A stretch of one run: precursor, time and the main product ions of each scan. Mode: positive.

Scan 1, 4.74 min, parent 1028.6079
335.176   1 / 371.101   1 / 391.284   2 / 429.087   1 / 445.121   1 / 509.183   3 / 565.246   7 / 621.309   100 / 624.317   8 / 638.336   40 / 641.348   1 / 644.294   2 / 681.368   2 / 702.212   5 / 752.439   9 / 1028.613   11

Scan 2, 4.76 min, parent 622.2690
215.143   3 / 216.146   2 / 223.052   15 / 224.055   7 / 241.062   2 / 271.206   7 / 272.209   9 / 279.115   12 / 280.118   10 / 297.125   2 / 335.177   10 / 336.181   13 / 397.060   3 / 398.064   3 / 433.154   3 / 434.157   4 / 453.122   13 / 454.126   23 / 509.185   34 / 510.189   100 / 565.248   11 / 566.251   73 / 620.322   3

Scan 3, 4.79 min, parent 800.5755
184.074   21 / 223.052   1 / 279.114   1 / 453.122   3 / 509.184   7 / 565.247   1 / 621.309   4 / 782.568   100 / 800.578   68

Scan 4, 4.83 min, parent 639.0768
215.143   2 / 216.146   1 / 223.052   6 / 224.055   3 / 271.205   4 / 272.209   5 / 279.114   7 / 280.117   5 / 335.177   7 / 336.181   8 / 397.059   2 / 398.063   1 / 433.152   1 / 434.156   1 / 453.122   8 / 454.126   11 / 509.184   25 / 510.187   45 / 565.247   11 / 566.249   44 / 620.322   3 / 621.309   20 / 622.311   100 / 623.356   3 / 623.576   2 / 623.733   2 / 623.772   1 / 623.940   5 / 624.134   2 / 624.321   2

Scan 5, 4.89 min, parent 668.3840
336.180   1 / 434.158   1 / 435.156   1 / 454.124   1 / 455.126   1 / 510.186   4 / 511.191   6 / 566.249   3 / 567.252   6 / 622.313   14 / 623.316   100 / 627.313   2 / 645.327   10

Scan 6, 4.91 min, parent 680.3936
59.063   43 / 60.065   3 / 509.184   7 / 511.191   4 / 565.245   5 / 567.251   5 / 621.309   42 / 622.312   12 / 623.313   74 / 645.324   7 / 668.372   100 / 678.196   4

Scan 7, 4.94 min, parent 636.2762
59.053   2 / 184.070   5 / 281.097   5 / 303.150   3 / 337.160   2 / 495.423   2 / 556.450   5 / 563.232   29 / 619.292   100 / 621.312   3

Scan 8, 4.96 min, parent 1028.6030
335.176   1 / 391.284   6 / 455.127   1 / 509.182   3 / 510.188   3 / 511.189   5 / 565.247   6 / 566.247   1 / 567.253   5 / 621.309   100 / 622.314   2 / 623.315   37 / 638.335   40 / 640.340   5 / 681.366   2 / 1028.609   14

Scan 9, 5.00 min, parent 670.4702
105.072   3 / 119.087   4 / 121.070   1 / 129.055   6 / 149.023   22 / 167.034   7 / 181.049   2 / 191.071   5 / 209.081   8 / 223.050   2 / 239.239   1 / 279.154   5 / 279.168   1 / 307.112   2 / 311.104   1 / 331.076   1 / 355.235   3 / 363.168   6 / 385.289   4 / 391.285   34 / 419.230   3 / 475.294   4 / 478.387   18 / 478.424   2 / 478.445   2 / 492.318   2 / 492.349   1 / 492.407   5 / 505.351   6 / 519.365   4 / 624.312   3 / 625.408   27 / 647.329   1 / 653.438   6 / 668.374   2 / 670.464   100

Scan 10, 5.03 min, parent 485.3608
139.075   1 / 149.024   3 / 156.137   5 / 167.033   2 / 174.148   14 / 192.159   1 / 193.084   1 / 279.162   2 / 289.288   1 / 301.142   2 / 307.300   2 / 325.309   14 / 338.343   13 / 391.284   8 / 413.266   43 / 413.325   1 / 417.377   1 / 427.357   4 / 436.341   9 / 440.417   1 / 445.369   18 / 456.959   2 / 458.421   75 / 458.738   2 / 483.803   1 / 485.359   100

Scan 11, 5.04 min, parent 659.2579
174.147   1 / 325.308   2 / 338.341   2 / 391.287   2 / 413.266   8 / 436.347   3 / 445.368   5 / 458.419   23 / 485.360   38 / 626.414   2 / 643.290   100 / 643.439   2 / 659.266   16

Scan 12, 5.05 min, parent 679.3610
59.063   19 / 325.309   1 / 338.342   1 / 391.281   1 / 413.266   3 / 436.344   1 / 445.368   2 / 458.421   8 / 485.358   13 / 626.410   1 / 643.290   38 / 659.267   11 / 659.442   1 / 659.513   1 / 677.182   1 / 679.363   100

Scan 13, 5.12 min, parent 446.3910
139.074   2 / 165.088   1 / 284.294   10 / 290.291   1 / 354.373   100 / 428.387   12

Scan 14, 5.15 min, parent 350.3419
149.024   100 / 151.099   17 / 154.079   13 / 159.008   18 / 173.051   5 / 176.018   19 / 177.005   31 / 177.043   67 / 191.065   10 / 195.020   90 / 195.053   45 / 205.082   10 / 219.057   89 / 237.027   16 / 237.055   25 / 237.069   32 / 237.100   41 / 279.091   68 / 279.109   47 / 350.339   87

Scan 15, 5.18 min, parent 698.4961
146.981   1 / 184.073   47 / 514.457   3 / 515.460   13 / 638.449   2 / 639.453   23 / 657.533   1 / 675.542   100

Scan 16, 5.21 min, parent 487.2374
147.021   1 / 149.023   10 / 149.035   3 / 151.073   3 / 156.137   6 / 167.035   5 / 174.148   15 / 177.088   1 / 191.072   4 / 192.160   1 / 209.079   2 / 279.156   5 / 293.141   2 / 325.308   16 / 391.284   28 / 391.309   4 / 393.239   2 / 393.298   7 / 417.156   7 / 420.357   4 / 436.342   21 / 456.965   4 / 458.420   100 / 478.380   6 / 478.433   4

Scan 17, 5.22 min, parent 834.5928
184.073   32 / 236.239   1 / 391.282   4 / 458.422   2 / 474.464   4 / 492.475   10 / 514.456   23 / 638.449   38 / 697.461   1 / 697.522   92 / 698.532   1 / 750.476   2 / 752.534   1 / 774.506   4 / 780.548   72 / 781.382   2 / 792.584   30 / 798.562   100 / 810.527   4 / 810.593   48 / 816.572   7 / 816.600   2 / 834.582   37

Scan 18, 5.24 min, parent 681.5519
59.063   2 / 124.998   3 / 184.073   51 / 185.077   21 / 186.076   16 / 187.082   4 / 335.173   4 / 352.357   58 / 498.480   10 / 618.177   3 / 621.313   2 / 622.477   19 / 660.566   2 / 673.496   12 / 673.527   7 / 677.551   5 / 678.550   100 / 681.554   50

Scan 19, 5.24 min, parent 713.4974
162.952   3 / 162.961   1 / 184.073   44 / 185.076   12 / 186.078   11 / 187.083   4 / 189.099   1 / 259.204   2 / 311.256   4 / 352.265   1 / 352.356   47 / 498.486   12 / 509.200   2 / 618.186   4 / 621.313   2 / 622.476   22 / 654.421   10 / 673.507   14 / 673.532   4 / 678.551   100 / 681.341   2 / 681.393   6 / 681.422   2 / 681.469   6 / 681.547   76 / 711.235   3 / 713.493   35

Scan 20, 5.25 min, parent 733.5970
59.060   1 / 124.998   4 / 162.955   9 / 184.073   80 / 185.075   16 / 185.857   1 / 186.075   16 / 187.082   3 / 282.861   2 / 352.357   44 / 468.476   2 / 492.473   2 / 498.479   25 / 503.276   3 / 530.448   4 / 622.476   35 / 654.429   33 / 673.352   2 / 673.433   2 / 673.501   18 / 673.524   6 / 675.540   71 / 678.489   3 / 678.552   100 / 681.366   4 / 681.389   4 / 681.469   3 / 681.501   5 / 681.552   87 / 681.964   4 / 713.493   70 / 713.574   12 / 731.509   4 / 733.588   5 / 733.602   5

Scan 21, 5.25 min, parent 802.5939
184.073   20 / 675.541   2 / 678.549   2 / 681.550   2 / 713.495   3 / 752.520   4 / 766.570   3 / 784.584   100 / 802.594   54

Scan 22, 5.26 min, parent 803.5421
184.074   36 / 185.076   2 / 413.266   4 / 675.542   1 / 678.545   1 / 752.519   2 / 766.569   2 / 784.583   100 / 785.587   69

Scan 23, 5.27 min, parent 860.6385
59.063   1 / 184.073   5 / 518.493   3 / 641.510   16 / 765.502   22 / 784.581   10 / 785.589   6 / 802.594   6 / 803.596   3 / 806.566   14 / 820.549   3 / 824.505   4 / 824.576   100 / 842.599   3

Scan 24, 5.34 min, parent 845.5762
184.073   9 / 219.174   2 / 586.323   2 / 639.492   10 / 675.553   1 / 701.556   26 / 728.520   6 / 763.485   15 / 782.563   4 / 800.576   100 / 804.555   5 / 805.510   1 / 822.552   75 / 822.633   1 / 823.490   1 / 845.574   30

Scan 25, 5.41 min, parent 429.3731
57.076   2 / 128.107   2 / 135.114   7 / 139.073   1 / 142.124   4 / 145.113   2 / 149.096   5 / 149.133   2 / 156.137   1 / 163.112   3 / 163.149   2 / 165.090   20 / 170.152   1 / 177.096   8 / 177.160   2 / 184.170   3 / 189.130   3 / 191.104   2 / 191.183   1 / 205.122   4 / 205.192   4 / 261.205   2 / 268.272   2 / 279.091   1 / 331.341   6 / 349.338   6 / 349.350   2 / 352.356   100 / 353.702   1 / 366.342   2 / 366.371   60 / 429.372   46

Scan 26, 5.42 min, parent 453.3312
137.059   2 / 149.061   2 / 151.075   6 / 165.057   2 / 165.090   5 / 167.070   27 / 175.076   2 / 175.112   1 / 179.069   2 / 187.035   10 / 188.087   1 / 189.090   1 / 191.105   2 / 193.083   3 / 195.104   3 / 203.106   3 / 205.121   2 / 207.102   4 / 217.121   2 / 221.118   5 / 231.138   2 / 235.135   2 / 331.340   2 / 349.339   3 / 352.356   26 / 366.373   21 / 401.350   1 / 403.354   3 / 413.340   3 / 429.234   2 / 429.283   1 / 429.373   23 / 430.015   2 / 431.351   100 / 433.704   2 / 453.333   25

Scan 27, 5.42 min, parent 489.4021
59.062   34 / 139.072   2 / 151.073   4 / 165.091   6 / 167.070   14 / 175.078   2 / 179.065   1 / 179.084   1 / 179.107   1 / 187.036   16 / 189.091   2 / 193.086   3 / 207.101   6 / 217.122   3 / 221.123   2 / 249.150   1 / 259.162   1 / 305.202   1 / 333.239   2 / 349.347   2 / 352.352   17 / 366.373   19 / 401.338   2 / 403.360   2 / 413.344   2 / 429.371   18 / 429.989   2 / 431.350   100 / 453.333   33 / 453.370   1 / 453.387   1 / 489.402   29

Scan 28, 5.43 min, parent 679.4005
59.062   7 / 184.073   49 / 185.074   5 / 225.070   2 / 229.098   2 / 239.085   1 / 340.356   4 / 351.219   2 / 352.354   3 / 366.368   2 / 385.299   2 / 413.315   2 / 415.164   2 / 415.182   4 / 429.363   1 / 429.378   4 / 431.351   21 / 453.331   7 / 489.406   11 / 515.369   1 / 519.362   6 / 533.342   2 / 533.380   3 / 621.345   100 / 621.431   2 / 635.427   3 / 653.439   94 / 670.465   36 / 677.520   1 / 679.393   46

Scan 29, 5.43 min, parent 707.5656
119.085   4 / 184.072   6 / 185.079   1 / 340.354   2 / 352.359   1 / 366.367   1 / 385.287   4 / 413.329   1 / 431.350   4 / 453.327   2 / 489.400   1 / 515.465   7 / 519.363   4 / 524.502   2 / 533.358   1 / 533.384   1 / 621.343   22 / 639.453   7 / 648.492   2 / 653.439   44 / 670.465   9 / 678.442   1 / 678.504   25 / 678.560   3 / 679.390   15 / 679.506   18 / 698.500   100 / 707.566   18

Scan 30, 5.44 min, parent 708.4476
88.112   2 / 184.076   4 / 385.298   2 / 413.322   2 / 415.176   1 / 431.350   3 / 453.332   3 / 489.399   5 / 515.369   3 / 515.463   7 / 519.365   2 / 524.498   5 / 533.341   1 / 621.343   25 / 639.456   11 / 648.494   9 / 649.488   1 / 653.441   50 / 670.470   10 / 678.455   1 / 678.505   29 / 678.557   4 / 679.388   14 / 679.512   18 / 679.552   1 / 679.580   1 / 698.504   100 / 708.453   6

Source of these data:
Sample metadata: run type: pooled QC
Project: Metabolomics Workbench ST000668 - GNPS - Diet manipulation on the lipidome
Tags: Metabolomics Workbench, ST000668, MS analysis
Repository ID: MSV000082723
